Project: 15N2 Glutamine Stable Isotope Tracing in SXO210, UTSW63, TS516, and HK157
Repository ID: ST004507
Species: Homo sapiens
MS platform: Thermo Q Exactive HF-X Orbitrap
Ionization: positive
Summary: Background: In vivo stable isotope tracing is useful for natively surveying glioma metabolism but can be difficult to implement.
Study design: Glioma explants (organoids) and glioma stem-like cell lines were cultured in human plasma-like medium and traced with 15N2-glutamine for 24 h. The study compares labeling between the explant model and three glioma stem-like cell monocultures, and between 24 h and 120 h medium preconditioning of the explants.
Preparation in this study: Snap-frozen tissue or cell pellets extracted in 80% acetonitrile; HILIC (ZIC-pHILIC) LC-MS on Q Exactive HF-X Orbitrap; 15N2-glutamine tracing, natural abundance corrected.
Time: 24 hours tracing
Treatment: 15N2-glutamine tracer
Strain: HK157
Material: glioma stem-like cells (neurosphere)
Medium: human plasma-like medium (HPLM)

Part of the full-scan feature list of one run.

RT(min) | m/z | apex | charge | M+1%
11.74 | 512.841 | 2.7e4 | - | -
11.74 | 418.891 | 2.5e4 | - | -
11.76 | 136.061 | 1.9e5 | - | -
11.76 | 383.216 | 2.9e4 | - | -
11.76 | 194.102 | 2.9e4 | - | -
11.80 | 115.086 | 3.3e5 | - | -
11.80 | 162.034 | 2.1e5 | - | -
11.80 | 176.875 | 5.3e4 | - | -
11.80 | 70.065 | 2.6e4 | - | -
11.82 | 88.112 | 6.2e4 | - | -
11.82 | 157.097 | 2.3e4 | - | -
11.84 | 404.175 | 2.9e4 | - | -
11.84 | 360.864 | 2.7e4 | - | -
11.84 | 97.065 | 2.4e4 | - | -
11.85 | 133.125 | 2.5e4 | - | -
11.85 | 142.026 | 2.5e4 | - | -
11.85 | 133.101 | 2.4e4 | - | -
11.87 | 241.091 | 2.3e4 | - | -
11.89 | 448.119 | 4.2e4 | - | -
11.89 | 526.811 | 3.2e4 | - | -
11.91 | 195.122 | 2.9e4 | - | -
11.91 | 118.068 | 2.6e4 | - | -
11.91 | 454.876 | 2.4e4 | - | -
11.91 | 315.066 | 2.3e4 | - | -
11.93 | 90.074 | 4.8e4 | - | -
11.95 | 168.945 | 3.9e4 | - | -
11.97 | 177.060 | 3.0e4 | - | -
11.97 | 400.886 | 2.5e4 | - | -
11.97 | 234.910 | 2.5e4 | - | -
11.97 | 177.086 | 2.3e4 | - | -
11.99 | 139.050 | 2.5e4 | - | -
12.01 | 104.992 | 1.1e5 | - | -
12.01 | 184.919 | 5.4e4 | - | -
12.01 | 296.102 | 2.4e4 | - | -
12.01 | 122.073 | 2.3e4 | - | -
12.03 | 164.091 | 3.1e4 | - | -
12.03 | 134.117 | 2.7e4 | - | -
12.03 | 256.857 | 2.6e4 | - | -
12.03 | 338.907 | 2.6e4 | - | -
12.05 | 352.970 | 2.8e4 | - | -
12.09 | 472.790 | 3.1e4 | - | -
12.09 | 432.084 | 2.9e4 | - | -
12.11 | 240.883 | 3.8e4 | - | -
12.11 | 512.841 | 3.0e4 | - | -
12.11 | 135.101 | 2.4e4 | - | -
12.13 | 162.906 | 6.9e4 | - | -
12.13 | 652.839 | 3.8e4 | - | -
12.13 | 172.096 | 2.9e4 | - | -
12.13 | 178.035 | 2.7e4 | - | -
12.13 | 316.954 | 2.7e4 | - | -
12.13 | 85.051 | 2.4e4 | - | -
12.13 | 193.133 | 2.4e4 | - | -
12.13 | 171.132 | 2.4e4 | - | -
12.13 | 82.026 | 2.3e4 | - | -
12.15 | 150.112 | 2.9e5 | - | -
12.15 | 144.065 | 3.7e4 | - | -
12.15 | 178.880 | 3.6e4 | - | -
12.17 | 184.888 | 4.3e4 | - | -
12.17 | 262.977 | 3.2e4 | - | -
12.17 | 512.783 | 2.8e4 | - | -
12.17 | 325.159 | 2.6e4 | - | -
12.19 | 122.057 | 4.7e4 | - | -
12.19 | 216.836 | 3.0e4 | - | -
12.23 | 456.816 | 2.7e4 | - | -
12.24 | 75.055 | 4.1e5 | - | -
12.24 | 200.862 | 5.1e4 | - | -
12.26 | 86.096 | 1.0e5 | - | -
12.26 | 194.997 | 3.3e4 | - | -
12.28 | 224.908 | 2.9e4 | - | -
12.30 | 141.065 | 2.5e4 | - | -
12.30 | 142.086 | 2.3e4 | - | -
12.34 | 150.026 | 3.2e4 | - | -
12.36 | 158.012 | 4.3e4 | - | -
12.36 | 668.814 | 3.3e4 | - | -
12.36 | 159.112 | 3.1e4 | - | -
12.36 | 281.037 | 2.9e4 | - | -
12.36 | 213.123 | 2.4e4 | - | -
12.38 | 151.115 | 2.4e4 | - | -
12.40 | 139.061 | 4.3e4 | - | -
12.40 | 194.102 | 2.5e4 | - | -
12.42 | 171.149 | 4.6e5 | - | -
12.44 | 204.097 | 3.1e4 | - | -
12.44 | 122.074 | 2.4e4 | - | -
12.46 | 296.101 | 2.4e4 | - | -
12.48 | 266.865 | 4.3e4 | - | -
12.48 | 244.932 | 3.7e4 | - | -
12.48 | 570.788 | 3.3e4 | - | -
12.48 | 418.891 | 2.7e4 | - | -
12.48 | 240.094 | 2.5e4 | - | -
12.48 | 115.094 | 2.4e4 | - | -
12.50 | 113.071 | 4.5e4 | - | -
12.50 | 171.132 | 3.0e4 | - | -
12.50 | 336.943 | 2.8e4 | - | -
12.50 | 139.987 | 2.4e4 | - | -
12.52 | 172.152 | 5.1e4 | - | -
12.52 | 512.840 | 2.7e4 | - | -
12.52 | 160.096 | 2.4e4 | - | -
12.54 | 90.074 | 5.0e4 | - | -
12.54 | 262.977 | 3.8e4 | - | -
12.54 | 157.097 | 2.9e4 | - | -
12.54 | 338.341 | 2.7e4 | - | -
12.54 | 299.923 | 2.5e4 | - | -
12.56 | 706.768 | 3.5e4 | - | -
12.56 | 558.787 | 3.5e4 | - | -
12.56 | 398.849 | 3.2e4 | - | -
12.56 | 122.089 | 3.0e4 | - | -
12.56 | 360.863 | 2.9e4 | - | -
12.58 | 122.083 | 7.8e4 | - | -
12.58 | 276.961 | 4.7e4 | - | -
12.58 | 382.875 | 3.7e4 | - | -
12.58 | 186.039 | 2.4e4 | - | -
12.60 | 552.832 | 3.3e4 | - | -
12.62 | 510.837 | 2.9e4 | - | -
12.62 | 352.936 | 2.8e4 | - | -
12.62 | 281.050 | 2.4e4 | - | -
12.62 | 151.115 | 2.4e4 | - | -
12.64 | 85.051 | 2.6e4 | - | -
12.65 | 162.034 | 3.8e5 | - | -
12.65 | 100.039 | 4.9e4 | - | -
12.65 | 438.883 | 2.6e4 | - | -
12.67 | 132.084 | 3.0e4 | - | -
12.67 | 122.088 | 2.8e4 | - | -
12.67 | 265.007 | 2.4e4 | - | -
12.69 | 83.061 | 3.9e4 | - | -
12.69 | 376.837 | 3.5e4 | - | -
12.69 | 388.226 | 2.6e4 | - | -
12.69 | 252.048 | 2.6e4 | - | -
12.71 | 299.060 | 3.5e4 | - | -
12.71 | 434.867 | 2.4e4 | - | -
12.73 | 341.017 | 4.5e4 | - | -
12.73 | 219.026 | 3.7e4 | - | -
12.73 | 228.195 | 3.1e4 | - | -
12.73 | 299.943 | 3.1e4 | - | -
12.73 | 149.044 | 2.8e4 | - | -
12.73 | 394.946 | 2.7e4 | - | -
12.75 | 246.180 | 2.1e5 | 1 | 15
12.75 | 136.061 | 2.0e5 | - | -
12.75 | 104.107 | 6.2e4 | - | -
12.75 | 179.990 | 3.0e4 | - | -
12.75 | 454.876 | 3.0e4 | - | -
12.75 | 239.138 | 2.7e4 | - | -
12.77 | 109.101 | 3.5e4 | - | -
12.77 | 122.074 | 3.5e4 | - | -
12.77 | 206.066 | 3.3e4 | - | -
12.77 | 134.081 | 3.0e4 | - | -
12.77 | 72.081 | 2.8e4 | - | -
12.79 | 147.076 | 5.6e4 | - | -
12.79 | 232.061 | 4.8e4 | - | -
12.79 | 701.918 | 4.6e4 | - | -
12.79 | 222.039 | 3.6e4 | - | -
12.79 | 545.922 | 2.4e4 | - | -
12.79 | 224.062 | 2.3e4 | - | -
12.81 | 234.076 | 4.6e5 | - | -
12.81 | 194.044 | 3.0e5 | 1 | 15
12.81 | 212.055 | 2.5e5 | - | -
12.81 | 403.995 | 1.8e5 | 1 | 13
12.81 | 258.060 | 1.7e5 | - | -
12.81 | 189.073 | 1.5e5 | - | -
12.81 | 248.034 | 1.1e5 | - | -
12.81 | 224.829 | 8.6e4 | - | -
12.81 | 501.959 | 7.0e4 | - | -
12.81 | 240.049 | 6.7e4 | - | -
12.81 | 448.115 | 6.3e4 | - | -
12.81 | 226.179 | 6.1e4 | - | -
12.81 | 346.046 | 5.5e4 | - | -
12.81 | 410.003 | 5.5e4 | - | -
12.81 | 711.065 | 5.4e4 | - | -
12.81 | 138.018 | 5.1e4 | - | -
12.81 | 405.071 | 4.6e4 | - | -
12.81 | 151.115 | 3.9e4 | - | -
12.81 | 689.084 | 3.7e4 | - | -
12.81 | 424.010 | 3.6e4 | - | -
12.81 | 449.112 | 3.5e4 | - | -
12.81 | 169.133 | 3.4e4 | - | -
12.81 | 166.049 | 3.4e4 | - | -
12.81 | 399.143 | 3.3e4 | - | -
12.81 | 428.036 | 2.7e4 | - | -
12.81 | 725.062 | 2.7e4 | - | -
12.81 | 717.893 | 2.6e4 | - | -
12.81 | 197.053 | 2.4e4 | - | -
12.83 | 304.065 | 4.6e5 | 1 | 10
12.83 | 382.013 | 3.8e5 | 1 | 13
12.83 | 84.044 | 2.6e5 | - | -
12.83 | 276.070 | 2.5e5 | 1 | 12
12.83 | 315.078 | 2.3e5 | - | -
12.83 | 130.049 | 1.5e5 | - | -
12.83 | 581.972 | 1.0e5 | - | -
12.83 | 285.068 | 9.8e4 | - | -
12.83 | 369.121 | 9.8e4 | - | -
12.83 | 485.985 | 9.2e4 | - | -
12.83 | 425.977 | 8.3e4 | - | -
12.83 | 523.940 | 6.7e4 | - | -
12.83 | 382.043 | 6.5e4 | - | -
12.83 | 145.097 | 6.3e4 | - | -
12.83 | 555.145 | 6.2e4 | - | -
12.83 | 252.048 | 4.7e4 | - | -
12.83 | 365.104 | 4.6e4 | - | -
12.83 | 507.966 | 4.3e4 | - | -
12.83 | 184.073 | 4.3e4 | - | -
12.83 | 727.040 | 3.9e4 | - | -
